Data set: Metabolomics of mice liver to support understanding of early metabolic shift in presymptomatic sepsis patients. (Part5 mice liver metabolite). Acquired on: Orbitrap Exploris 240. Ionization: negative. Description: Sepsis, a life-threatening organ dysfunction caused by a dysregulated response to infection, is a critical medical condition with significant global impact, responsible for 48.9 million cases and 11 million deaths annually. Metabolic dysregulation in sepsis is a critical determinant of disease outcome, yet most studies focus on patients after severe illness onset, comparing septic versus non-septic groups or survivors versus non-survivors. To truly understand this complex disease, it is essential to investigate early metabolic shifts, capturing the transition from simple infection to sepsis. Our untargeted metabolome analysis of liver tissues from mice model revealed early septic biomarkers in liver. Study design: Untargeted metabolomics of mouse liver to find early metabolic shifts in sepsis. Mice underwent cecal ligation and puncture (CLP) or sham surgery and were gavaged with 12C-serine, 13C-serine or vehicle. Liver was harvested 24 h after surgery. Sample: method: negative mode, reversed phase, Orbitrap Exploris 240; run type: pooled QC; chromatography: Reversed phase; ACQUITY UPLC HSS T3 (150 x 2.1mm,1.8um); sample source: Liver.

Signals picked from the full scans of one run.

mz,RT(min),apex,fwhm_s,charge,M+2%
540.044,4.62,3.8e5,3,1,-
134.865,4.62,3.8e5,28,-,-
359.031,4.62,3.7e5,3,1,-
576.020,4.62,3.3e5,3,-,-
245.114,4.66,9.8e5,3,1,-
135.902,4.66,8.7e5,3,-,-
102.949,4.66,3.2e5,16,-,-
336.060,4.67,4.6e5,3,-,-
258.146,4.68,1.7e6,3,1,-
178.978,4.68,7.9e5,60,-,-
125.873,4.70,7.1e5,5,-,-
68.996,4.73,9.4e5,10,-,-
155.874,4.73,3.3e5,24,-,-
231.135,4.76,1.7e6,3,1,-
356.000,4.76,3.4e5,3,1,63
298.070,4.79,4.6e5,3,-,-
337.044,4.81,1.3e6,3,1,-
215.869,4.87,1.2e6,23,-,-
205.840,4.87,4.1e5,21,-,-
207.837,4.88,4.2e5,21,-,-
68.996,4.91,6.5e5,6,-,-
259.130,4.93,8.2e5,3,1,-
102.949,4.94,3.2e5,7,-,-
225.897,4.97,1.6e6,24,1,31
135.902,4.97,1.4e6,21,-,-
125.873,4.97,1.1e6,18,-,-
217.866,4.97,8.0e5,23,-,-
127.870,4.97,7.2e5,23,1,-
137.899,4.97,4.0e5,24,-,-
237.088,5.00,4.6e5,3,-,-
201.124,5.01,1.0e6,3,1,-
68.996,5.02,8.0e5,6,-,-
429.126,5.03,6.3e5,3,1,-
259.130,5.04,3.1e6,3,1,-
267.073,5.05,2.4e7,3,1,2
381.066,5.05,5.8e6,3,1,3
112.986,5.05,5.5e6,4,1,-
535.155,5.05,2.0e6,3,1,-
330.069,5.05,1.6e6,3,1,3
325.108,5.05,1.6e6,3,-,-
303.050,5.05,1.2e6,3,1,30
187.942,5.05,1.1e6,7,-,-
202.079,5.05,5.3e5,3,-,-
413.004,5.05,5.1e5,3,1,21
411.996,5.05,4.2e5,4,-,-
320.173,5.05,3.9e5,3,1,-
360.071,5.06,1.8e6,3,1,-
68.996,5.06,9.9e5,12,-,-
391.938,5.06,5.5e5,4,1,55
625.161,5.10,9.3e5,3,1,20
187.109,5.12,4.9e5,3,-,-
201.125,5.13,1.5e6,3,1,-
135.902,5.17,1.2e6,14,-,-
215.869,5.17,1.1e6,14,1,64
125.873,5.17,9.1e5,14,-,-
127.870,5.17,6.1e5,14,-,-
207.837,5.17,3.5e5,13,-,-
205.840,5.17,3.4e5,13,-,-
182.046,5.19,2.1e6,3,1,-
336.859,5.21,3.5e5,26,-,-
187.109,5.24,2.1e6,3,1,-
332.031,5.24,3.8e5,3,-,-
821.907,5.25,4.5e5,3,2,-
225.897,5.28,1.4e6,14,-,-
227.894,5.28,4.4e5,14,-,-
137.899,5.28,3.8e5,14,-,-
251.104,5.31,8.2e5,3,1,-
233.097,5.31,4.5e5,3,-,-
215.140,5.32,1.5e6,3,1,-
283.068,5.34,9.6e6,3,1,2
397.061,5.34,1.2e6,3,1,-
407.933,5.34,3.8e5,3,1,64
567.145,5.34,3.6e5,3,-,-
427.991,5.34,3.4e5,3,1,-
382.993,5.34,3.3e5,3,1,-
68.996,5.35,8.8e5,15,-,-
373.220,5.41,3.1e5,3,1,-
265.119,5.43,5.9e5,3,1,-
316.188,5.45,3.9e5,3,1,-
206.973,5.46,8.3e5,60,-,-
217.866,5.46,5.3e5,8,-,-
102.949,5.46,3.3e5,10,-,-
279.099,5.46,3.1e5,3,-,-
215.868,5.48,8.7e5,8,-,-
125.873,5.48,7.4e5,7,-,-
127.870,5.48,5.4e5,9,-,-
205.840,5.48,3.2e5,8,-,-
231.932,5.51,1.4e6,8,-,-
187.942,5.51,1.2e6,7,-,-
265.083,5.51,6.1e5,3,-,-
475.983,5.51,4.6e5,3,1,-
307.016,5.51,3.8e5,4,-,-
444.168,5.52,4.2e6,3,1,6
490.174,5.52,2.6e6,3,1,5
317.044,5.52,2.0e6,4,-,-
172.122,5.52,1.9e6,3,1,-
68.996,5.52,1.4e6,13,-,-
617.298,5.52,1.3e6,3,1,-
318.053,5.52,1.2e6,3,1,7
308.024,5.52,1.0e6,3,1,32
241.083,5.52,8.7e5,3,1,-
277.060,5.52,6.8e5,3,-,-
558.161,5.52,6.1e5,3,1,-
297.995,5.52,6.0e5,3,1,66
443.162,5.52,5.4e5,3,-,-
287.089,5.52,5.3e5,3,1,-
434.140,5.52,5.2e5,3,-,-
461.221,5.52,4.5e5,3,-,-
571.292,5.52,4.3e5,3,-,-
273.055,5.52,4.3e5,4,-,-
400.179,5.52,3.8e5,3,1,-
435.147,5.52,3.2e5,3,-,-
129.019,5.52,3.1e5,3,-,-
355.076,5.53,9.0e5,3,1,-
436.118,5.55,1.2e6,3,1,4
482.124,5.55,5.8e5,3,1,-
428.068,5.57,4.0e6,3,1,5
474.073,5.57,1.7e6,3,1,-
164.072,5.57,1.2e6,3,1,-
310.002,5.57,9.7e5,3,1,4
299.973,5.57,8.1e5,3,1,35
289.945,5.57,5.1e5,3,1,61
542.061,5.57,5.1e5,3,1,-
265.004,5.57,5.0e5,3,-,-
384.078,5.57,4.8e5,3,-,-
418.039,5.57,4.1e5,3,-,-
308.994,5.58,1.6e6,3,-,-
381.155,5.58,5.7e5,3,-,-
459.171,5.58,4.1e5,3,-,-
467.933,5.58,3.2e5,3,1,-
247.112,5.59,9.2e5,3,1,-
286.177,5.61,5.0e5,3,1,-
304.097,5.63,8.9e5,3,1,4
160.842,5.63,6.2e5,61,-,-
162.839,5.63,6.1e5,50,1,33
293.114,5.66,5.7e5,3,1,-
102.949,5.66,3.2e5,10,-,-
279.135,5.67,6.0e5,3,1,-
217.119,5.69,1.5e6,3,1,-
225.897,5.71,1.2e6,12,-,-
135.902,5.71,1.1e6,14,-,-
215.869,5.71,1.0e6,12,1,63
125.873,5.71,9.1e5,12,1,62
227.894,5.71,4.0e5,12,-,-
207.837,5.71,3.6e5,12,-,-
205.840,5.71,3.6e5,12,-,-
244.130,5.74,1.0e6,3,1,-
68.996,5.77,8.7e5,5,-,-
218.103,5.79,6.4e6,3,1,1
332.096,5.79,1.8e6,3,1,-
306.992,5.79,1.3e6,3,-,-
258.146,5.79,8.9e5,3,1,-
437.214,5.79,6.6e5,3,-,-
271.015,5.79,6.5e5,3,-,-
342.968,5.79,5.8e5,3,-,-
308.000,5.79,4.1e5,3,-,-
490.126,5.79,3.8e5,2,-,-
344.965,5.79,3.7e5,3,-,-
308.989,5.79,3.7e5,3,-,-
343.976,5.79,3.3e5,3,1,61
88.040,5.79,3.2e5,3,-,-
235.109,5.80,7.5e5,3,1,-
187.109,5.84,6.6e5,3,1,-
221.093,5.85,7.4e5,3,1,-
201.124,5.86,2.8e6,3,1,-
346.047,5.86,5.6e5,3,1,-
336.018,5.86,4.6e5,3,-,-
325.989,5.86,3.5e5,3,-,-
68.996,5.87,1.1e6,10,-,-
231.135,5.88,2.3e6,3,1,-
374.172,5.94,3.7e5,3,1,-
229.156,5.95,1.5e6,3,1,-
172.991,5.95,4.5e5,3,1,-
259.130,5.98,2.7e6,3,1,-
407.157,6.01,3.3e5,3,-,-
245.114,6.02,1.3e6,3,1,-
227.104,6.02,1.2e6,3,1,-
300.193,6.03,3.1e5,3,1,-
68.996,6.06,1.2e6,7,1,-
251.104,6.06,1.2e6,3,1,-
233.097,6.06,9.8e5,3,1,-
293.151,6.06,6.4e5,3,1,-
278.115,6.08,8.9e5,3,1,-
126.881,6.12,3.2e5,12,-,-
686.908,6.13,8.4e5,3,2,-
261.128,6.14,9.2e5,3,1,-
394.198,6.14,6.1e5,3,1,-
229.156,6.16,2.6e6,3,1,-
68.996,6.16,1.4e6,8,-,-
293.151,6.16,8.9e5,3,1,-
374.078,6.16,3.5e5,3,1,-
190.054,6.18,1.1e6,3,1,-
235.109,6.19,1.8e6,3,1,-
265.119,6.19,1.3e6,3,1,-
380.031,6.19,3.7e5,3,-,-
261.128,6.25,5.9e5,3,1,-
293.114,6.26,1.0e6,3,1,-
279.099,6.28,3.5e5,3,1,-
311.943,6.30,4.0e5,3,1,-
102.949,6.30,3.1e5,9,-,-
229.156,6.32,9.2e6,3,1,-
374.078,6.32,2.1e6,3,1,2
364.049,6.32,1.2e6,3,1,28
459.319,6.32,7.7e5,2,-,-
558.236,6.32,5.9e5,2,-,-
548.208,6.32,5.2e5,2,-,-
354.021,6.33,4.3e5,3,-,-
263.140,6.37,5.2e5,3,1,-
136.910,6.38,3.5e5,106,-,-
102.949,6.38,3.1e5,4,-,-
304.131,6.42,4.0e5,3,1,-
391.116,6.42,3.3e5,3,-,-
178.051,6.44,9.6e5,3,1,-
100.934,6.44,4.8e5,9,-,-
293.151,6.45,1.1e6,3,1,-
232.119,6.46,9.8e5,3,1,-
330.204,6.46,8.6e5,3,1,-
146.082,6.46,4.3e5,3,-,-
243.171,6.48,1.5e6,3,1,-
261.128,6.51,2.6e6,3,1,4
760.401,6.51,9.1e5,3,2,-
406.050,6.51,5.4e5,3,1,-
582.276,6.51,3.5e5,3,1,-
408.063,6.52,9.2e5,3,1,-
263.140,6.53,5.7e6,3,1,-
230.997,6.53,7.5e5,3,1,-
398.034,6.53,5.4e5,3,1,31
527.288,6.53,4.4e5,3,-,-
100.934,6.53,4.3e5,8,-,-
68.996,6.54,1.7e6,39,-,-
295.112,6.54,4.3e5,3,1,-
302.151,6.57,4.7e5,3,1,-
327.135,6.59,6.4e5,3,1,-
243.171,6.60,7.4e6,3,1,1
388.094,6.60,1.4e6,3,1,-
487.351,6.60,1.1e6,3,1,-
378.065,6.60,7.0e5,3,1,39
300.193,6.61,4.7e5,3,1,-
493.315,6.63,4.2e5,3,1,-
316.188,6.66,3.7e5,3,1,-
243.171,6.68,1.0e7,3,1,-
487.350,6.68,2.0e6,3,1,-
388.094,6.68,1.8e6,3,1,-
378.065,6.68,8.9e5,3,1,33
586.268,6.68,3.7e5,2,-,-
100.934,6.70,5.3e5,7,-,-
574.383,6.70,4.6e5,2,-,-
261.125,6.70,4.3e5,3,1,-
358.198,6.70,3.9e5,3,-,-
357.164,6.70,3.6e5,3,1,-
330.204,6.71,1.9e6,3,1,-
358.181,6.71,9.2e5,3,1,5
444.197,6.71,7.1e5,3,1,-
295.112,6.71,5.6e5,3,1,-
273.146,6.72,3.4e5,3,1,-
102.949,6.72,3.3e5,22,-,-
243.135,6.76,1.1e6,3,1,-
100.934,6.76,3.7e5,5,-,-
277.156,6.77,4.5e6,3,1,1
422.078,6.77,6.9e5,3,1,-
555.319,6.77,4.3e5,3,-,-
547.206,6.79,4.0e5,3,-,-
513.255,6.81,5.7e5,3,1,-
435.239,6.81,3.3e5,3,1,28
328.224,6.82,1.1e6,3,1,-
442.217,6.82,4.9e5,3,-,-
316.167,6.82,4.5e5,3,1,-
186.114,6.84,7.8e5,3,1,-
314.209,6.84,3.2e5,3,-,-
277.156,6.85,4.4e6,5,1,2
422.078,6.85,8.7e5,5,1,4
555.319,6.85,6.0e5,3,1,-
100.934,6.85,5.9e5,5,-,-
412.050,6.85,3.8e5,4,1,37
357.214,6.89,2.2e6,3,1,-
471.207,6.89,4.3e5,3,1,-
314.209,6.91,3.6e5,3,1,-
289.141,6.91,3.3e5,3,-,-
311.140,6.92,1.2e6,3,1,-
454.267,6.92,5.5e5,3,1,-
316.167,6.93,7.3e5,3,1,-
340.224,6.94,7.0e5,3,1,-
397.246,6.95,8.1e5,4,1,-
358.198,6.95,4.0e5,3,1,67
538.198,6.95,4.0e5,3,1,-
348.193,6.98,4.5e5,3,1,-
344.219,6.98,3.2e5,3,-,-
342.240,7.00,1.1e6,3,1,-
171.066,7.00,5.2e5,3,1,-
456.233,7.00,3.4e5,3,1,-
173.082,7.02,6.4e5,3,1,-
374.212,7.08,1.4e6,5,1,3
488.205,7.08,7.0e5,4,1,4
102.949,7.08,3.2e5,9,-,-
609.235,7.09,5.9e5,3,1,-
645.212,7.09,4.2e5,3,1,38
723.228,7.09,3.4e5,3,1,-
656.295,7.11,1.1e6,3,1,9
578.279,7.11,8.1e5,3,1,36
605.298,7.11,6.3e5,3,1,-
542.302,7.11,5.6e5,3,1,-
588.308,7.11,5.5e5,3,1,-
601.285,7.11,4.0e5,3,1,-
356.255,7.18,2.7e6,3,1,2
470.249,7.18,1.2e6,3,1,-
239.093,7.18,4.0e5,3,1,-
419.251,7.18,3.5e5,3,-,-
392.232,7.18,3.4e5,3,1,32
376.224,7.18,3.1e5,3,-,-
102.949,7.22,3.1e5,9,-,-
298.943,7.24,2.9e6,3,1,4
138.020,7.24,1.0e6,3,1,-
211.098,7.25,3.1e5,4,1,-
309.963,7.27,6.7e5,3,1,8
187.098,7.28,3.9e6,3,1,-
223.028,7.29,1.3e6,3,-,-
339.956,7.29,5.5e5,3,1,11
241.039,7.29,4.2e5,3,-,-
171.103,7.32,9.2e5,3,1,-
503.252,7.32,4.3e5,3,1,-
344.219,7.39,1.2e6,3,1,2
412.207,7.39,9.0e5,3,1,-
298.214,7.39,7.1e5,3,1,-
361.209,7.39,6.5e5,3,1,-
465.182,7.39,6.2e5,3,1,-
253.192,7.39,4.8e5,3,1,-
334.190,7.39,4.6e5,3,1,29
236.096,7.39,3.6e5,3,-,-
579.175,7.39,3.4e5,3,1,-
223.028,7.40,1.4e6,3,-,-
241.039,7.40,3.4e5,3,-,-
287.198,7.41,3.5e5,3,1,-
531.286,7.42,4.5e5,3,1,-
309.101,7.43,4.2e5,3,1,-
201.113,7.50,4.3e5,3,1,-
228.160,7.56,3.4e5,3,-,-
309.101,7.62,3.7e5,3,1,-
299.198,7.68,4.2e5,3,1,-
215.129,7.69,4.3e5,3,-,-
242.176,7.72,2.9e6,3,1,-
68.996,7.72,1.7e6,20,-,-
413.975,7.73,1.1e6,3,1,16
297.047,7.73,1.0e6,3,-,-
102.949,7.73,3.2e5,9,-,-
383.982,7.83,7.4e6,3,1,11
373.953,7.83,2.8e6,3,1,44
396.960,7.83,7.0e5,3,1,-
381.987,7.83,4.7e5,3,1,-
68.996,7.94,1.4e6,5,-,-
293.176,7.97,6.1e5,3,1,-
102.949,7.97,3.8e5,18,-,-
326.903,7.99,3.8e5,80,-,-
207.139,8.01,1.0e6,3,1,-
394.890,8.01,4.5e5,80,-,-
125.873,8.02,1.0e6,18,-,-
472.834,8.15,5.0e5,80,-,-
68.996,8.16,1.4e6,4,-,-
194.082,8.24,3.2e5,3,-,-
235.926,8.25,3.4e6,57,1,-
145.931,8.25,3.3e6,56,-,-
100.934,8.25,3.2e6,3,-,-
135.902,8.25,2.9e6,55,-,-
225.897,8.25,2.5e6,56,-,-
221.947,8.25,2.3e6,57,-,-
211.918,8.25,1.6e6,56,1,33
125.873,8.25,1.3e6,18,-,-
177.957,8.25,1.1e6,56,1,-
144.923,8.25,9.5e5,6,-,-
137.899,8.25,8.9e5,55,-,-
167.928,8.25,8.5e5,56,-,-
227.894,8.25,8.0e5,55,-,-
234.924,8.25,5.5e5,57,-,-
101.941,8.25,4.4e5,40,-,-
458.001,8.28,2.3e6,3,1,17
68.996,8.28,1.4e6,11,-,-
447.972,8.28,8.1e5,3,1,42
68.996,8.39,1.3e6,10,-,-
239.067,8.48,3.8e5,3,-,-
215.868,8.50,1.5e6,55,-,-
217.866,8.50,9.4e5,55,-,-
238.875,8.50,3.6e5,55,-,-
248.904,8.50,3.3e5,50,-,-
265.148,8.51,4.5e6,3,1,4
125.873,8.51,1.4e6,20,-,-
127.870,8.51,9.0e5,56,-,-
201.889,8.51,4.4e5,55,-,-
207.837,8.51,3.1e5,49,-,-
326.830,8.57,3.2e5,74,-,-
297.153,8.58,2.2e6,8,1,4
100.934,8.60,3.8e6,3,-,-
129.936,8.60,1.4e6,4,-,-
101.934,8.60,4.0e5,3,-,-
205.840,8.60,3.3e5,54,-,-
206.973,8.62,9.4e5,61,-,-
224.896,8.63,5.1e5,54,-,-
148.879,8.68,4.0e5,55,-,-
192.993,8.77,3.9e5,57,-,-
657.161,8.80,4.9e5,4,1,22
411.305,8.81,2.9e7,3,1,4
457.311,8.81,2.5e7,3,1,5
